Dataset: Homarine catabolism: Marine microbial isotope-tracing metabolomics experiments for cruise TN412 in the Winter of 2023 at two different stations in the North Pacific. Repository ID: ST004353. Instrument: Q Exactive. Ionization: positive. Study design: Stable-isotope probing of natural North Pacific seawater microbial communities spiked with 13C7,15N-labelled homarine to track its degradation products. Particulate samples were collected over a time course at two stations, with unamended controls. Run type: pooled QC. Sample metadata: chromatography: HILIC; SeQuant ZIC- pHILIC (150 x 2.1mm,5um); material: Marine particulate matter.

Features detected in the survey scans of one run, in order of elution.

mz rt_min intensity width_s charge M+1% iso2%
105.045 5.28 4.5e4 10 - - -
716.830 5.28 3.1e4 14 - - -
260.161 5.28 3.1e4 16 - - -
355.368 5.29 3.6e4 21 - - -
146.064 5.31 5.0e4 16 - - -
91.042 5.31 3.6e4 105 - - -
159.030 5.31 3.6e4 27 - - -
241.059 5.32 4.9e4 32 - - -
158.081 5.32 3.6e4 65 - - -
151.097 5.32 3.6e4 29 - - -
129.957 5.34 9.7e4 34 - - -
147.113 5.34 9.3e4 17 - - -
112.062 5.34 6.4e4 12 - - -
292.876 5.34 3.6e4 18 - - -
386.042 5.36 1.1e5 18 - - -
212.074 5.36 5.6e4 6 - - -
473.198 5.37 1.6e5 213 - - -
123.056 5.37 4.0e4 30 - - -
282.030 5.37 3.1e4 13 - - -
114.119 5.39 1.6e5 396 - - -
96.045 5.39 8.6e4 18 - - -
115.051 5.39 3.4e4 20 - - -
420.146 5.39 3.3e4 44 - - -
105.074 5.40 5.6e4 18 - - -
392.288 5.40 4.1e4 60 - - -
570.847 5.40 3.3e4 23 - - -
198.080 5.42 1.1e5 16 - - -
112.051 5.42 5.5e4 16 - - -
111.067 5.42 4.0e4 49 - - -
358.919 5.42 3.4e4 17 - - -
124.087 5.43 3.2e5 27 1 8 -
106.066 5.43 3.4e4 49 - - -
101.035 5.45 3.5e4 12 - - -
61.040 5.46 2.9e5 222 - - -
102.067 5.46 4.4e4 43 - - -
233.112 5.46 3.4e4 38 - - -
105.044 5.48 3.5e4 17 - - -
96.056 5.48 3.2e4 30 - - -
137.082 5.49 8.6e4 4 - - -
126.103 5.49 3.8e4 14 - - -
